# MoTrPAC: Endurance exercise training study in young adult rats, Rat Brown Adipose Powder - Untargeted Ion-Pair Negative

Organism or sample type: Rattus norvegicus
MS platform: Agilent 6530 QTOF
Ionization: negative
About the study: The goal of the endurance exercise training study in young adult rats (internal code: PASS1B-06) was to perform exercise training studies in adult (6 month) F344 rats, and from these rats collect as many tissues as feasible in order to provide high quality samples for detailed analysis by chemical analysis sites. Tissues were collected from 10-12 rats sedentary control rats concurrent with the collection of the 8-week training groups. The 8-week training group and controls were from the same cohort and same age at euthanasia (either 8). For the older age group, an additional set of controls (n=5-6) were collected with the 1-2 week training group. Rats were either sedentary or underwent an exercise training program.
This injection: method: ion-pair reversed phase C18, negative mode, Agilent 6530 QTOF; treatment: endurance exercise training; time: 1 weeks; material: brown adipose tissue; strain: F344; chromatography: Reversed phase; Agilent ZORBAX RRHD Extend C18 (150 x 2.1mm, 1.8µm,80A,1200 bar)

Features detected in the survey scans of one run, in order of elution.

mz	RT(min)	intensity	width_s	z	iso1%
374.925	2.00	2.7e3	16	-	-
481.985	2.00	2.6e3	12	-	-
614.925	2.00	2.6e3	10	-	-
614.985	2.00	2.5e3	15	-	-
512.941	2.00	2.3e3	7	-	-
644.987	2.00	2.3e3	14	-	-
398.982	2.02	9.4e3	20	1	21
316.979	2.02	7.9e3	20	1	18
638.974	2.02	6.0e3	16	-	-
414.977	2.02	4.6e3	10	-	-
562.987	2.02	4.3e3	19	-	-
490.965	2.02	4.0e3	10	-	-
532.926	2.02	3.1e3	17	-	-
534.919	2.02	2.7e3	16	-	-
232.869	2.02	2.6e3	18	-	-
674.938	2.02	2.4e3	15	-	-
250.972	2.04	5.4e3	13	-	-
332.975	2.04	5.0e3	10	-	-
621.001	2.04	4.9e3	16	-	-
498.980	2.04	4.7e3	17	-	-
476.966	2.04	4.1e3	19	-	-
580.983	2.04	3.9e3	9	-	-
496.973	2.04	3.4e3	5	-	-
394.962	2.04	3.1e3	20	-	-
232.999	2.04	2.8e3	11	-	-
654.961	2.04	2.8e3	8	-	-
334.974	2.04	2.7e3	15	-	-
627.017	2.04	2.6e3	10	-	-
616.930	2.04	2.4e3	9	-	-
658.946	2.04	2.3e3	17	-	-
450.919	2.04	2.3e3	11	-	-
559.971	2.04	2.3e3	8	-	-
518.950	2.04	2.3e3	16	-	-
480.985	2.05	8.7e3	19	-	-
375.021	2.05	8.3e3	10	1	18
479.000	2.05	4.2e3	6	-	-
576.943	2.05	3.7e3	19	-	-
252.969	2.05	3.1e3	10	-	-
508.938	2.05	2.6e3	12	-	-
235.979	2.05	2.4e3	20	-	-
560.995	2.05	2.3e3	6	-	-
397.004	2.07	7.6e3	11	1	24
321.018	2.07	4.2e3	11	-	-
572.962	2.07	3.4e3	11	-	-
640.969	2.07	2.9e3	15	-	-
550.891	2.07	2.5e3	15	-	-
472.993	2.07	2.3e3	6	-	-
300.009	2.07	2.3e3	14	-	-
734.923	2.07	2.2e3	13	1	49
796.963	2.07	2.2e3	16	-	-
474.968	2.09	9.7e3	18	-	-
556.971	2.09	9.0e3	17	-	-
539.000	2.09	7.4e3	16	1	21
392.966	2.09	6.9e3	21	1	21
416.976	2.09	5.2e3	16	-	-
545.016	2.09	5.1e3	17	-	-
315.002	2.09	4.5e3	9	-	-
434.951	2.09	4.2e3	20	-	-
492.955	2.09	3.6e3	14	1	44
592.938	2.09	3.5e3	15	1	55
510.936	2.09	3.5e3	17	-	-
703.002	2.09	2.6e3	16	-	-
632.958	2.09	2.6e3	18	-	-
714.957	2.09	2.5e3	16	-	-
554.988	2.09	2.4e3	8	-	-
1037.931	2.10	7.1e3	125	-	-
420.057	2.13	4.4e3	13	-	-
442.041	2.13	2.8e3	9	-	-
338.056	2.15	6.9e3	13	1	20
262.069	2.15	6.0e3	12	-	-
356.029	2.15	4.6e3	9	-	-
438.030	2.15	2.8e3	13	-	-
502.060	2.15	2.3e3	4	-	-
202.048	2.15	2.2e3	9	-	-
491.133	2.17	7.3e3	11	-	-
509.105	2.17	2.8e3	9	-	-
429.100	2.17	2.6e3	20	-	-
507.162	2.17	2.5e3	8	-	-
409.129	2.18	8.8e3	12	1	30
427.102	2.18	4.9e3	10	-	-
580.170	2.18	4.2e3	7	1	39
568.224	2.18	3.6e3	9	-	-
467.047	2.18	2.9e3	23	-	-
399.097	2.18	2.8e3	7	-	-
605.161	2.18	2.8e3	4	-	-
598.135	2.18	2.5e3	6	-	-
584.185	2.18	2.3e3	10	-	-
480.203	2.20	1.1e4	8	1	27
354.082	2.20	7.0e3	10	-	-
633.279	2.20	6.1e3	7	1	32
415.147	2.20	5.6e3	10	-	-
448.195	2.20	5.5e3	6	-	-
189.097	2.20	4.9e3	10	-	-
417.063	2.20	4.9e3	8	-	-
683.266	2.20	4.3e3	8	1	39
469.136	2.20	4.1e3	8	-	-
536.208	2.20	3.6e3	8	1	39
548.154	2.20	3.4e3	7	1	52
392.152	2.20	3.4e3	7	-	-
586.182	2.20	2.9e3	7	-	-
689.282	2.20	2.8e3	7	-	-
361.141	2.20	2.7e3	8	-	-
327.063	2.20	2.6e3	8	-	-
620.118	2.20	2.6e3	10	-	-
602.155	2.20	2.4e3	8	-	-
342.173	2.20	2.4e3	7	-	-
694.202	2.20	2.3e3	8	-	-
470.135	2.20	2.3e3	10	-	-
715.283	2.20	2.2e3	8	-	-
486.221	2.22	1.1e4	8	1	26
430.223	2.22	9.8e3	7	-	-
530.191	2.22	9.4e3	8	1	24
436.242	2.22	9.4e3	6	1	23
562.205	2.22	6.2e3	10	1	35
498.175	2.22	5.3e3	6	-	-
339.163	2.22	5.1e3	7	-	-
639.298	2.22	4.6e3	7	-	-
583.299	2.22	4.3e3	6	-	-
405.105	2.22	3.6e3	8	-	-
519.119	2.22	3.6e3	8	-	-
651.251	2.22	3.6e3	6	-	-
733.243	2.22	2.7e3	8	-	-
500.171	2.22	2.6e3	7	-	-
492.240	2.22	2.6e3	6	-	-
497.151	2.22	2.6e3	10	-	-
622.214	2.22	2.6e3	14	-	-
520.156	2.22	2.4e3	7	-	-
836.340	2.22	2.4e3	4	-	-
471.133	2.22	2.3e3	11	-	-
304.103	2.23	1.2e4	9	1	12
136.107	2.23	5.7e3	7	-	-
457.181	2.23	3.7e3	13	-	-
601.271	2.23	3.1e3	6	-	-
454.215	2.23	2.8e3	4	-	-
450.193	2.23	2.4e3	5	-	-
765.270	2.23	2.3e3	8	-	-
513.229	2.23	2.2e3	5	-	-
451.164	2.25	3.5e3	13	-	-
250.951	2.25	3.4e3	13	-	-
551.138	2.25	3.0e3	11	-	-
108.021	2.25	2.6e3	10	-	-
473.061	2.25	2.3e3	11	-	-
424.094	2.25	2.2e3	8	-	-
256.094	2.27	2.4e3	16	-	-
325.042	2.28	1.1e4	8	1	20
236.003	2.28	4.1e3	13	-	-
398.062	2.28	3.8e3	13	-	-
502.049	2.28	2.3e3	5	-	-
381.009	2.30	5.9e3	6	-	-
326.988	2.30	4.0e3	13	-	-
380.090	2.30	3.2e3	11	-	-
386.107	2.30	3.1e3	13	-	-
480.065	2.30	2.5e3	11	-	-
628.046	2.32	3.4e3	7	-	-
533.166	2.33	3.0e3	12	-	-
294.095	2.35	8.3e3	24	-	-
676.234	2.35	4.1e3	12	-	-
770.191	2.35	2.7e3	13	-	-
604.079	2.35	2.7e3	10	-	-
457.125	2.35	2.6e3	19	-	-
776.207	2.35	2.6e3	16	-	-
547.149	2.35	2.6e3	15	-	-
696.204	2.35	2.6e3	10	-	-
524.158	2.35	2.4e3	13	-	-
541.129	2.37	7.6e3	14	-	-
694.208	2.37	4.8e3	12	-	-
759.260	2.37	4.8e3	9	-	-
442.156	2.37	4.0e3	11	-	-
366.171	2.37	3.7e3	10	-	-
618.223	2.37	3.6e3	9	-	-
424.142	2.37	2.8e3	9	-	-
841.264	2.37	2.3e3	10	-	-
295.204	2.37	2.2e3	6	-	-
643.172	2.37	2.2e3	11	-	-
671.323	2.38	9.4e3	8	1	27
683.276	2.38	8.0e3	8	1	40
461.122	2.38	6.8e3	10	-	-
836.352	2.38	5.2e3	8	1	41
594.134	2.38	4.1e3	9	-	-
659.285	2.38	3.9e3	8	-	-
465.145	2.38	3.9e3	11	-	-
549.215	2.38	3.7e3	9	-	-
375.121	2.38	3.4e3	9	-	-
723.220	2.38	3.3e3	8	-	-
418.069	2.38	3.0e3	10	-	-
218.111	2.38	3.0e3	22	-	-
317.102	2.38	3.0e3	10	-	-
714.249	2.38	2.9e3	8	-	-
767.279	2.38	2.9e3	8	-	-
729.239	2.38	2.7e3	7	-	-
213.094	2.38	2.3e3	21	-	-
571.148	2.38	2.2e3	10	-	-
607.293	2.40	1.2e4	6	1	31
665.304	2.40	1.2e4	8	1	34
454.216	2.40	1.2e4	8	1	27
754.349	2.40	1.1e4	6	1	44
595.338	2.40	9.5e3	6	1	22
380.177	2.40	9.1e3	8	-	-
136.107	2.40	9.0e3	8	-	-
588.114	2.40	8.7e3	8	1	33
